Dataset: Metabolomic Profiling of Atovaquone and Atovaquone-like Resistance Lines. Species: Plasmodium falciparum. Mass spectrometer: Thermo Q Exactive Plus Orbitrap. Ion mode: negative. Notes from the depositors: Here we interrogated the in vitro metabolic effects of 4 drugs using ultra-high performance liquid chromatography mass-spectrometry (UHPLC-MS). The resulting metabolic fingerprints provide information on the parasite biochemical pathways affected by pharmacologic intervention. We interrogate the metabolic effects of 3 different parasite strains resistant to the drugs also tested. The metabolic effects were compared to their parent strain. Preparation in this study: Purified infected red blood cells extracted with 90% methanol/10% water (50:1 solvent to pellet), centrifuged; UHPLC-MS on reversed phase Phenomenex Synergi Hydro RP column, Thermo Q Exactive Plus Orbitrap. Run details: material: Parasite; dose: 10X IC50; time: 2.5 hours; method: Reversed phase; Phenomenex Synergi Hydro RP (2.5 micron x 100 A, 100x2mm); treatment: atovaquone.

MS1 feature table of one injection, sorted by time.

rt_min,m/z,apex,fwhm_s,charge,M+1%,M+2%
18.54,537.355,5.0e5,6,1,30,-
18.54,494.313,1.3e5,4,-,-,-
18.54,427.354,1.0e5,11,-,-,-
18.54,493.365,9.7e4,7,1,35,-
18.54,400.271,9.6e4,8,-,-,-
18.55,339.302,6.7e5,9,1,21,-
18.55,469.329,3.9e5,9,1,28,-
18.55,399.287,2.9e5,16,1,23,-
18.55,484.340,2.0e5,8,1,30,-
18.55,553.386,1.9e5,6,1,21,21
18.55,550.386,1.0e5,7,1,39,-
18.56,375.279,1.7e5,11,1,20,-
18.56,471.344,1.3e5,9,1,28,-
18.56,593.381,1.2e5,6,1,37,-
18.56,580.397,1.2e5,7,1,37,-
18.56,277.192,9.0e4,12,-,-,-
18.57,339.229,3.7e5,18,1,19,-
18.57,498.355,1.2e5,6,-,-,-
18.58,402.212,3.9e5,7,1,19,-
18.58,401.215,2.0e5,7,-,-,-
18.58,290.198,1.5e5,11,-,-,-
18.58,360.294,1.5e5,14,-,-,-
18.59,341.209,2.0e5,9,1,19,-
18.59,373.141,1.3e5,5,-,-,-
18.59,554.381,9.6e4,18,1,41,-
18.60,316.908,6.7e5,5,1,6,-
18.60,481.402,3.2e5,5,1,29,-
18.60,322.899,1.1e5,5,-,-,-
18.60,404.242,9.6e4,5,-,-,-
18.61,395.292,2.9e5,12,1,25,-
18.61,384.312,1.3e5,9,1,30,-
18.61,388.271,1.0e5,15,-,-,-
18.62,305.174,3.0e5,5,1,17,-
18.62,257.187,2.7e5,14,1,14,-
18.62,372.276,2.1e5,6,1,21,-
18.62,262.181,1.4e5,33,-,-,-
18.62,281.187,1.1e5,22,-,-,-
18.62,379.224,1.1e5,9,-,-,-
18.62,390.227,1.0e5,7,-,-,-
18.62,354.265,9.4e4,8,-,-,-
18.62,341.986,9.2e4,5,-,-,-
18.63,301.213,2.5e5,11,1,17,-
18.63,540.402,1.8e5,12,1,33,-
18.63,370.224,1.7e5,8,1,20,-
18.63,383.292,1.5e5,7,-,-,-
18.63,426.323,1.3e5,12,1,25,-
18.63,303.193,1.2e5,15,-,-,-
18.64,441.334,2.8e5,7,1,27,-
18.64,434.311,1.0e5,8,-,-,-
18.65,404.227,1.2e5,8,-,-,-
18.66,424.307,2.2e5,8,1,23,-
18.66,581.418,9.5e4,7,-,-,-
18.67,425.339,5.2e5,7,1,25,-
18.67,300.182,3.0e5,31,1,17,-
18.68,511.375,1.7e5,37,-,-,-
18.68,371.292,1.4e5,10,-,-,-
18.68,356.281,1.2e5,14,-,-,-
18.68,442.318,1.1e5,11,-,-,-
18.68,255.172,9.2e4,8,-,-,-
18.69,283.239,2.9e5,7,1,17,-
18.69,269.140,2.1e5,7,-,-,-
18.69,319.216,2.0e5,7,1,19,33
18.69,510.391,2.0e5,8,1,34,-
18.69,283.175,1.4e5,15,-,-,-
18.69,565.423,9.0e4,6,-,-,-
18.70,326.198,5.3e5,14,1,19,-
18.70,388.233,2.3e5,7,1,18,-
18.70,309.171,9.5e4,9,-,-,-
18.71,293.187,1.2e5,8,-,-,-
18.71,387.236,1.1e5,7,-,-,-
18.71,406.279,1.0e5,36,-,-,-
18.72,327.229,5.2e5,7,1,18,-
18.72,298.166,2.0e5,7,-,-,-
18.72,461.182,1.4e5,6,1,29,-
18.72,310.167,9.2e4,31,-,-,-
18.73,371.255,3.7e5,9,1,23,-
18.73,317.208,1.7e5,7,-,-,-
18.73,427.986,1.5e5,5,-,-,-
18.73,299.271,1.1e5,9,-,-,-
18.74,359.292,4.6e5,8,-,-,-
18.74,311.234,2.7e5,21,1,17,-
18.74,251.213,2.4e5,6,1,17,-
18.74,310.275,2.2e5,6,1,21,-
18.74,262.145,1.1e5,6,-,-,-
18.74,347.211,1.1e5,5,-,-,-
18.74,351.229,1.1e5,15,-,-,-
18.74,482.360,9.2e4,12,-,-,-
18.75,255.208,2.3e5,14,1,16,-
18.75,387.323,1.0e5,8,-,-,-
18.76,315.229,6.2e5,14,1,18,-
18.76,342.302,5.9e5,8,1,22,-
18.76,252.197,3.4e5,9,1,17,-
18.76,937.243,2.2e5,15,1,53,16
18.76,313.222,1.9e5,6,-,-,-
18.76,250.181,1.5e5,18,-,-,-
18.76,338.198,1.4e5,27,-,-,-
18.76,271.203,1.2e5,18,-,-,-
18.76,340.286,1.0e5,11,-,-,-
18.77,302.197,6.4e5,7,1,17,-
18.77,345.240,1.5e5,19,-,-,-
18.77,308.260,1.4e5,6,-,-,-
18.78,251.096,2.0e5,6,-,-,-
18.79,445.187,5.1e5,6,1,27,-
18.79,471.344,1.3e5,17,1,27,-
18.80,485.360,3.3e5,5,1,28,-
18.80,324.179,2.5e5,7,1,18,-
18.80,347.205,2.1e5,8,-,-,-
18.80,542.418,1.7e5,6,1,31,-
18.80,250.218,1.3e5,6,-,-,-
18.80,527.407,9.0e4,8,-,-,-
18.81,348.201,4.2e5,8,1,13,28
18.81,469.329,3.4e5,7,1,27,-
18.81,335.211,3.3e5,8,1,16,33
18.81,541.386,1.5e5,7,1,32,-
18.81,577.434,9.7e4,5,-,-,-
18.82,401.339,5.6e5,11,1,25,-
18.82,334.250,5.3e5,6,1,18,-
18.82,553.386,3.2e5,5,1,32,-
18.82,317.200,1.7e5,6,1,24,41
18.82,524.407,1.6e5,6,1,31,-
18.82,561.402,1.1e5,8,1,35,34
18.82,501.355,9.5e4,6,-,-,-
18.83,329.245,6.9e5,6,1,16,-
18.83,368.317,3.9e5,7,1,23,-
18.83,372.220,2.5e5,6,1,15,23
18.83,416.227,2.5e5,7,1,22,-
18.83,467.109,2.1e5,31,2,56,-
18.83,537.355,2.0e5,6,1,24,-
18.83,392.206,2.0e5,6,1,23,-
18.83,318.192,1.7e5,7,-,-,-
18.83,308.187,1.4e5,15,-,-,-
18.83,508.376,1.4e5,8,1,32,-
18.83,415.231,1.3e5,7,-,-,-
18.83,621.413,1.3e5,5,1,31,-
18.83,301.250,1.0e5,8,-,-,-
18.83,592.434,9.8e4,6,-,-,-
18.84,485.324,9.4e4,7,-,-,-
18.85,397.307,5.8e5,7,1,24,-
18.85,357.276,2.7e5,7,1,19,-
18.85,373.263,2.1e5,7,1,27,34
18.85,337.286,2.0e5,7,1,22,-
18.85,564.439,1.1e5,7,1,32,-
18.85,294.171,2.7e5,10,1,18,-
18.85,319.216,1.9e5,7,-,-,-
18.85,434.311,1.3e5,6,-,-,-
18.85,457.402,1.2e5,22,1,31,-
18.87,365.245,4.7e5,7,1,24,-
18.88,381.276,4.3e5,8,1,21,-
18.88,444.973,2.8e5,6,-,-,-
18.88,267.160,2.1e5,15,1,18,-
18.88,346.260,1.4e5,12,-,-,-
18.88,295.155,1.0e5,6,-,-,-
18.89,374.309,6.4e5,6,1,22,-
18.89,394.294,2.2e5,6,1,15,-
18.89,418.316,1.8e5,6,-,-,-
18.89,362.255,1.7e5,8,-,-,-
18.89,373.312,1.6e5,6,-,-,-
18.89,332.244,1.4e5,7,-,-,-
18.89,526.459,9.7e4,23,1,37,-
18.90,541.459,1.9e5,5,1,34,-
18.90,264.137,1.5e5,6,-,-,-
18.91,455.313,3.2e5,9,1,27,-
18.91,395.328,3.0e5,6,1,26,-
18.91,275.187,2.1e5,9,-,-,-
18.92,579.511,4.1e5,4,1,38,-
18.92,577.423,1.2e5,5,-,-,-
18.92,607.506,9.5e4,5,-,-,-
18.93,521.360,1.7e5,8,-,-,-
18.93,483.344,1.1e5,19,-,-,-
18.93,330.184,1.1e5,7,-,-,-
18.94,493.365,5.8e5,6,1,29,-
18.94,354.265,4.5e5,6,1,21,-
18.94,521.396,2.0e5,4,1,31,-
18.94,408.312,1.8e5,6,1,22,-
18.94,426.323,1.7e5,7,1,22,-
18.94,304.213,1.5e5,8,-,-,-
18.94,382.260,1.3e5,8,-,-,-
18.94,495.381,9.3e4,8,-,-,-
18.95,284.223,5.2e5,17,-,-,-
18.95,353.281,4.8e5,8,-,-,-
18.95,302.189,4.2e5,6,1,27,33
18.95,509.396,3.9e5,5,1,28,-
18.95,328.213,3.7e5,56,-,-,-
18.95,399.250,2.5e5,9,1,25,-
18.95,323.234,2.1e5,12,-,-,-
18.95,384.312,1.6e5,12,-,-,-
18.95,550.386,1.6e5,10,1,35,-
18.95,537.391,1.4e5,6,-,-,-
18.95,451.318,1.0e5,8,-,-,-
18.95,496.365,1.0e5,4,-,-,-
18.95,410.328,1.0e5,5,-,-,-
18.95,399.194,9.4e4,5,-,-,-
18.95,359.211,9.0e4,10,-,-,-
18.96,525.391,1.5e5,6,-,-,-
18.96,320.200,1.4e5,16,-,-,-
18.98,385.307,4.2e5,7,1,24,-
18.98,354.284,1.1e5,8,-,-,-
18.99,434.266,5.0e5,5,1,26,-
18.99,374.245,2.8e5,5,1,26,-
18.99,297.218,2.5e5,46,1,18,-
18.99,331.179,2.4e5,9,-,-,-
18.99,368.244,2.0e5,22,-,-,-
18.99,372.239,1.8e5,23,1,20,-
18.99,345.248,1.5e5,21,-,-,-
18.99,285.218,1.4e5,27,-,-,-
18.99,308.235,1.2e5,6,-,-,-
18.99,285.226,8.9e4,16,-,-,-
19.00,286.202,4.8e5,18,1,16,-
19.00,314.234,4.1e5,7,1,18,-
19.00,357.240,3.5e5,13,1,22,-
19.00,522.355,2.9e5,10,1,28,-
19.00,279.208,2.4e5,8,1,18,-
19.00,407.255,2.3e5,6,1,25,-
19.00,526.386,2.2e5,10,1,28,-
19.00,253.145,2.2e5,6,-,-,-
19.00,380.292,1.3e5,6,-,-,-
19.00,456.017,1.2e5,5,-,-,-
19.00,343.224,1.2e5,9,-,-,-
19.00,382.224,9.3e4,37,-,-,-
19.01,355.224,3.8e5,12,1,19,-
19.01,309.171,3.0e5,9,-,-,-
19.01,318.229,2.7e5,8,1,18,-
19.01,563.407,1.3e5,6,-,-,-
19.03,330.229,5.1e5,8,1,21,-
19.03,444.054,2.7e5,5,-,-,-
19.03,352.250,2.3e5,8,-,-,-
19.03,592.397,2.0e5,5,1,41,-
19.03,460.029,1.4e5,5,-,-,-
19.03,594.412,1.1e5,8,-,-,-
19.03,595.397,9.4e4,6,-,-,-
19.04,402.007,5.2e5,5,1,10,-
19.04,402.212,4.3e5,6,1,19,-
19.04,401.215,2.1e5,6,-,-,-
19.04,936.229,2.1e5,38,-,-,-
19.04,596.428,1.8e5,6,1,35,-
19.04,366.229,1.8e5,32,-,-,-
19.04,579.402,1.7e5,12,1,31,-
19.04,391.978,1.6e5,6,-,-,-
19.04,590.370,1.2e5,4,-,-,-
19.04,322.203,1.2e5,32,-,-,-
19.04,378.190,1.2e5,6,-,-,-
19.04,362.217,1.1e5,8,-,-,-
19.04,381.240,1.1e5,42,-,-,-
19.04,372.220,1.1e5,6,-,-,-
19.04,348.218,1.0e5,18,-,-,-
19.04,251.177,9.0e4,7,-,-,-
19.05,610.444,1.0e5,6,-,-,-
19.05,392.206,9.3e4,7,-,-,-
19.05,606.412,9.0e4,6,-,-,-
19.06,309.219,4.4e5,9,1,18,-
19.06,371.292,3.1e5,7,1,22,-
19.06,335.211,2.7e5,10,-,-,-
19.06,311.975,2.2e5,5,-,-,-
19.06,318.192,1.9e5,6,-,-,-
19.06,346.224,1.4e5,8,-,-,-
19.06,399.201,9.7e4,6,-,-,-
19.06,593.417,9.6e4,8,-,-,-
19.06,279.160,9.2e4,7,-,-,-
19.07,313.250,2.4e5,7,1,19,-
19.07,510.391,1.1e5,8,1,32,-
19.07,540.402,1.0e5,10,-,-,-
19.08,319.216,3.7e5,5,1,15,34
19.08,645.460,2.7e5,5,1,38,-
19.08,258.207,1.3e5,6,-,-,-
19.08,642.449,1.2e5,5,1,43,-
19.09,374.308,5.9e5,8,1,18,7
19.09,575.418,5.6e5,6,1,34,-
19.09,702.518,5.1e5,5,1,40,8
19.09,373.271,4.8e5,12,-,-,-
19.09,935.226,4.3e5,37,-,-,-
19.09,384.243,3.7e5,6,1,24,35
19.09,396.323,3.2e5,6,1,23,-
19.09,423.323,3.2e5,13,-,-,-
19.09,313.214,3.1e5,8,1,18,-
19.09,418.316,2.4e5,8,1,24,-
19.09,411.262,1.8e5,6,-,-,-
19.09,596.537,1.8e5,5,1,42,-
19.09,394.294,1.8e5,9,-,-,-
19.09,459.269,1.7e5,5,-,-,-
19.09,349.226,1.4e5,5,-,-,-
19.09,373.312,1.3e5,8,-,-,-
19.09,508.375,1.1e5,10,1,37,-
19.09,661.564,1.1e5,5,1,33,-
19.09,417.319,1.0e5,8,-,-,-
19.09,659.476,9.5e4,4,1,37,-
19.10,428.313,6.4e5,8,1,23,-
19.10,697.539,4.5e5,5,1,41,-
19.10,412.271,2.4e5,8,-,-,-
19.10,480.217,2.1e5,7,1,27,-
19.13,448.326,1.9e5,9,1,22,-
19.13,625.434,1.2e5,4,1,47,-
19.13,595.506,1.1e5,8,1,36,-
19.13,636.460,1.1e5,8,1,40,-
19.13,374.274,9.4e4,11,-,-,-
19.13,447.330,9.2e4,8,-,-,-
19.14,269.187,4.4e5,6,1,15,-
19.14,318.184,3.1e5,10,1,18,31
19.14,726.496,2.5e5,5,1,46,-
19.14,413.339,1.3e5,8,-,-,-
19.14,322.275,9.9e4,6,-,-,-
19.14,368.292,2.0e5,8,1,22,-
19.14,690.365,1.3e5,5,1,41,-
19.14,579.511,1.1e5,6,1,39,-
19.14,329.208,1.1e5,6,-,-,-
19.14,555.296,1.1e5,6,-,-,-
19.14,484.412,9.5e4,7,-,-,-
19.15,316.249,4.4e5,7,1,19,-
19.15,501.250,4.3e5,6,1,29,-
19.15,509.360,3.7e5,8,1,29,-
19.15,459.203,3.7e5,6,1,27,-
19.15,640.350,2.8e5,6,1,39,-
19.15,303.229,2.3e5,6,-,-,-
19.15,449.174,2.0e5,6,1,29,-
19.15,496.339,1.6e5,6,-,-,-
19.15,362.255,1.2e5,6,-,-,-
19.15,555.221,9.1e4,6,-,-,-
19.16,457.187,1.8e5,6,1,31,-
19.16,656.381,1.8e5,5,1,44,-
19.17,493.365,3.7e5,6,1,27,-
19.17,325.214,1.9e5,7,-,-,-
19.17,354.265,1.8e5,7,1,21,-
19.17,256.228,1.4e5,6,-,-,-
19.17,580.433,1.2e5,6,-,-,-
19.17,279.124,1.1e5,6,-,-,-
19.17,485.232,1.0e5,6,-,-,-
19.17,426.323,9.6e4,6,-,-,-
19.18,302.189,2.8e5,6,1,22,31
19.18,395.328,2.7e5,7,1,25,-
19.18,356.244,2.0e5,42,1,23,-
19.18,389.258,1.9e5,6,1,23,29
19.18,333.219,1.1e5,5,-,-,-
19.18,302.234,1.0e5,8,-,-,-
19.19,494.970,3.3e5,6,-,-,-
19.19,630.365,3.0e5,4,1,43,-
19.19,483.380,2.9e5,4,1,30,-
19.20,322.185,3.4e5,4,-,-,-
19.20,321.189,1.6e5,4,-,-,-
19.20,499.375,1.4e5,5,-,-,-
19.20,307.203,1.3e5,6,-,-,-
19.21,380.244,5.3e5,7,1,25,-
19.21,449.150,4.7e5,5,1,21,-
19.21,325.250,4.0e5,6,1,20,-
19.21,298.164,1.6e5,5,-,-,-
19.21,379.260,1.5e5,11,-,-,-
19.21,306.208,9.6e4,18,-,-,-
19.22,360.240,5.2e5,9,1,20,9
19.22,367.303,1.3e5,9,-,-,-
19.22,637.454,1.1e5,5,-,-,-
19.24,740.511,4.4e5,5,1,43,13
19.24,716.534,3.6e5,6,1,45,-
19.24,634.481,3.4e5,6,1,41,-
19.24,415.318,3.3e5,16,1,24,-
19.24,781.465,2.8e5,5,1,49,-
19.24,721.549,2.0e5,6,1,45,-
19.24,632.465,9.2e4,3,-,-,-
19.24,649.491,9.0e4,6,-,-,-
19.25,650.476,6.2e5,6,1,39,-
19.25,668.486,5.3e5,5,1,38,-
19.25,474.288,4.2e5,7,1,12,-
19.25,593.527,2.6e5,6,-,-,-
19.25,480.344,2.1e5,10,-,-,-
19.25,723.565,1.9e5,6,1,47,-
19.25,430.256,1.5e5,7,-,-,-
19.25,576.402,1.4e5,7,-,-,-
19.25,648.460,1.4e5,6,1,35,-
19.25,471.292,1.2e5,7,-,-,-
19.25,543.474,1.1e5,4,-,-,-
19.25,627.532,1.0e5,5,-,-,-
19.26,467.186,5.5e5,6,1,20,-
19.26,757.510,2.6e5,4,1,45,-
19.26,694.574,1.4e5,5,1,45,-
19.26,594.412,1.2e5,9,-,-,-
19.26,592.543,1.2e5,5,-,-,-
19.26,431.273,1.1e5,6,-,-,-
19.26,553.459,1.1e5,7,1,35,-
19.27,449.264,3.4e5,7,1,25,-
19.27,609.522,2.6e5,7,1,34,-
19.27,675.602,2.2e5,5,1,47,-
19.27,716.556,2.1e5,5,1,41,-
19.27,666.470,2.0e5,6,1,38,-
19.27,665.523,1.4e5,5,1,44,-
19.27,527.479,1.2e5,5,-,-,-
19.27,554.490,1.0e5,5,-,-,-
19.27,356.317,1.0e5,24,-,-,-
19.27,485.432,9.9e4,6,-,-,-
19.27,707.496,9.4e4,6,1,41,-
19.27,622.553,9.4e4,4,-,-,-
19.28,408.310,5.8e5,7,1,22,-
19.28,357.276,4.2e5,7,1,21,-
19.28,320.223,3.2e5,7,-,-,-
19.28,652.492,3.1e5,6,1,32,-
19.28,422.295,2.2e5,6,-,-,-
19.28,362.235,2.0e5,6,1,21,-
19.28,386.328,2.0e5,6,-,-,-
19.28,663.470,1.8e5,6,1,38,-
19.28,730.502,1.8e5,5,1,41,-
19.28,663.507,1.7e5,5,1,38,-
19.28,719.534,1.3e5,7,1,37,-
19.28,611.538,1.3e5,5,1,41,-
19.28,555.474,1.2e5,6,1,31,-
